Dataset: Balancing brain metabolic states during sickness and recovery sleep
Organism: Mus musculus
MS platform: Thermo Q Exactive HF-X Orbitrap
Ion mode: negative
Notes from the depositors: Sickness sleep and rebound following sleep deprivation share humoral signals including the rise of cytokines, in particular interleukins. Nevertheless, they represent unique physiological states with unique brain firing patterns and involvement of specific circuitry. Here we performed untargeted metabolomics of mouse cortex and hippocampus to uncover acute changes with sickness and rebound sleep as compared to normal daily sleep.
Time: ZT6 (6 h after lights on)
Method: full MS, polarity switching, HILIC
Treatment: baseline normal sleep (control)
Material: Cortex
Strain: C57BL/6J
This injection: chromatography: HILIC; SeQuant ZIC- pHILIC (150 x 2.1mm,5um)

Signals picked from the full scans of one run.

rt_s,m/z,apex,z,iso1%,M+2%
177,221.030,4.3e5,-,-,-
177,112.040,4.2e5,-,-,-
177,159.103,4.2e5,-,-,-
177,159.030,4.1e5,-,-,-
177,153.056,4.1e5,-,-,-
177,229.072,3.9e5,-,-,-
177,215.056,3.9e5,-,-,-
177,100.004,3.8e5,-,-,-
177,316.140,3.7e5,-,-,-
177,227.105,3.6e5,-,-,-
177,93.046,3.5e5,-,-,-
177,243.087,3.5e5,-,-,-
177,142.051,3.5e5,-,-,-
177,152.996,3.4e5,-,-,-
177,257.103,3.4e5,-,-,-
177,147.066,3.4e5,-,-,-
178,152.534,1.8e6,-,-,-
178,236.005,1.6e6,-,-,-
178,151.051,1.4e6,-,-,-
178,306.076,7.2e5,-,-,-
178,169.087,4.4e5,-,-,-
178,772.433,3.8e5,-,-,-
179,115.076,4.7e6,-,-,-
179,138.020,3.0e6,-,-,-
179,917.480,6.4e5,2,87,-
179,432.181,6.0e5,-,-,-
180,157.123,4.7e6,-,-,-
180,143.108,3.3e6,-,-,-
180,378.241,2.7e6,1,17,-
180,129.092,2.2e6,-,-,-
180,376.226,5.2e5,-,-,-
183,89.031,1.5e6,-,-,-
184,71.014,9.4e5,-,-,-
185,101.061,4.1e6,-,-,-
185,106.041,3.0e6,-,-,-
185,87.009,2.3e6,-,-,-
185,170.997,6.1e5,-,-,-
186,96.977,4.3e5,-,-,-
187,138.019,3.0e6,-,-,-
187,191.020,1.8e6,-,-,-
187,146.082,3.7e5,-,-,-
188,128.035,2.7e6,-,-,-
190,121.029,4.0e6,-,-,-
190,109.041,2.9e6,-,-,-
190,132.057,2.4e6,-,-,-
190,131.036,1.8e6,-,-,-
190,83.025,1.8e6,-,-,-
190,148.051,1.7e6,-,-,-
190,133.052,1.5e6,-,-,-
190,221.012,1.4e6,-,-,-
190,134.036,1.4e6,-,-,-
190,163.062,1.3e6,-,-,-
190,122.036,1.3e6,-,-,-
190,157.052,1.2e6,-,-,-
190,136.051,1.1e6,-,-,-
190,145.052,1.0e6,-,-,-
190,92.025,1.0e6,-,-,-
190,171.067,9.3e5,-,-,-
190,124.051,8.8e5,-,-,-
190,82.041,8.4e5,-,-,-
190,120.057,8.4e5,-,-,-
190,150.067,8.2e5,-,-,-
190,118.041,8.0e5,-,-,-
190,107.044,6.5e5,-,-,-
190,162.067,5.8e5,-,-,-
190,161.046,5.3e5,-,-,-
190,110.036,5.0e5,-,-,-
190,173.083,4.7e5,-,-,-
190,111.056,3.9e5,-,-,-
190,112.015,3.4e5,-,-,-
192,115.076,4.7e6,-,-,-
193,181.050,6.6e5,-,-,-
193,309.112,4.3e5,-,-,-
195,76.970,5.5e5,-,-,-
195,121.041,4.0e5,-,-,-
196,87.045,3.5e6,-,-,-
196,89.020,1.6e6,-,-,-
196,89.039,1.1e6,-,-,-
198,128.035,3.1e6,1,9,-
198,353.145,5.1e5,-,-,-
199,157.123,4.6e6,-,-,-
199,121.029,4.1e6,-,-,-
199,94.990,3.5e5,-,-,-
200,143.108,3.2e6,-,-,-
202,89.009,1.2e6,-,-,-
203,89.030,3.4e6,-,-,-
203,236.005,7.5e5,-,-,-
205,87.009,3.1e6,-,-,-
206,273.076,9.7e5,-,-,-
207,156.963,6.5e5,-,-,-
207,173.045,4.8e5,-,-,-
208,89.022,4.8e6,-,-,-
208,89.009,2.0e6,-,-,-
208,132.056,6.7e5,-,-,-
208,145.051,4.5e5,-,-,-
208,294.993,3.4e5,-,-,-
211,71.014,1.3e6,-,-,-
212,106.041,3.8e6,-,-,-
213,238.927,3.8e5,-,-,-
214,377.040,5.3e5,-,-,-
215,89.028,3.3e6,-,-,-
215,89.009,3.0e6,-,-,-
215,89.269,2.2e6,-,-,-
215,88.780,2.1e6,-,-,-
215,289.037,6.7e5,-,-,-
215,263.041,4.2e5,-,-,-
216,71.014,1.8e6,-,-,-
216,179.056,1.3e6,-,-,-
217,288.986,4.2e5,-,-,-
217,238.930,4.0e5,-,-,-
218,106.041,4.6e6,-,-,-
220,160.061,8.3e5,-,-,-
220,157.087,4.6e5,-,-,-
220,223.119,3.9e5,-,-,-
221,241.217,5.2e5,-,-,-
221,93.018,4.3e5,-,-,-
222,178.018,1.2e6,-,-,-
223,89.032,2.0e6,-,-,-
223,88.980,4.2e5,-,-,-
224,89.010,8.8e5,-,-,-
225,129.092,2.5e6,-,-,-
225,134.036,4.9e5,-,-,-
225,163.062,4.7e5,-,-,-
225,133.052,3.7e5,-,-,-
226,91.029,3.0e6,-,-,-
226,130.051,5.5e5,-,-,-
227,96.969,1.7e6,-,-,-
227,174.041,1.7e6,-,-,-
229,121.029,4.7e6,-,-,-
229,93.034,4.4e6,1,8,-
229,191.020,3.9e6,-,-,-
229,106.041,2.5e6,-,-,-
229,85.029,1.1e6,-,-,-
231,103.040,3.5e6,1,5,-
232,101.061,4.5e6,-,-,-
232,87.045,3.8e6,-,-,-
232,73.029,2.1e6,-,-,-
232,174.041,1.7e6,-,-,-
232,169.017,9.7e5,-,-,-
232,76.970,5.5e5,-,-,-
233,129.092,2.6e6,-,-,-
233,84.009,1.2e6,-,-,-
233,239.044,1.1e6,-,-,-
233,96.977,4.5e5,-,-,-
233,372.970,3.5e5,-,-,-
234,171.139,1.7e6,-,-,-
234,83.025,1.7e6,-,-,-
234,91.030,8.3e5,-,-,-
234,82.041,7.4e5,-,-,-
234,119.035,6.9e5,-,-,-
234,145.052,5.2e5,-,-,-
234,136.051,4.9e5,-,-,-
234,81.046,3.9e5,-,-,-
234,111.056,3.9e5,-,-,-
234,148.051,3.8e5,-,-,-
234,133.052,3.6e5,-,-,-
235,134.059,4.0e5,-,-,-
235,134.034,3.6e5,-,-,-
238,169.017,3.7e6,1,4,4
238,85.029,1.2e6,-,-,-
238,417.117,4.5e5,1,22,-
239,96.970,1.5e6,-,-,-
239,134.059,1.2e6,-,-,-
240,109.041,2.7e6,-,-,-
240,132.057,2.4e6,-,-,-
240,131.036,1.7e6,-,-,-
240,121.052,1.6e6,-,-,-
240,163.062,1.5e6,-,-,-
240,145.052,1.4e6,-,-,-
240,148.052,1.3e6,-,-,-
240,91.030,1.3e6,-,-,-
240,122.036,1.2e6,-,-,-
240,134.036,1.1e6,-,-,-
240,133.052,1.1e6,-,-,-
240,124.051,9.9e5,-,-,-
240,147.068,9.8e5,-,-,-
240,92.025,9.6e5,-,-,-
240,175.062,9.2e5,-,-,-
240,118.041,8.3e5,-,-,-
240,157.051,8.1e5,-,-,-
240,120.057,7.8e5,-,-,-
240,171.067,7.5e5,-,-,-
240,159.068,6.9e5,-,-,-
240,130.041,6.7e5,-,-,-
240,162.067,6.2e5,-,-,-
240,149.047,6.0e5,-,-,-
240,110.036,5.9e5,-,-,-
240,108.020,5.6e5,-,-,-
240,82.041,5.5e5,-,-,-
240,161.046,5.5e5,-,-,-
240,150.067,5.4e5,-,-,-
240,189.078,5.0e5,-,-,-
240,105.046,4.9e5,-,-,-
240,137.035,4.5e5,-,-,-
240,90.010,4.2e5,-,-,-
240,138.067,3.8e5,-,-,-
240,125.036,3.8e5,-,-,-
240,108.057,3.7e5,-,-,-
240,146.072,3.7e5,-,-,-
240,139.051,3.7e5,-,-,-
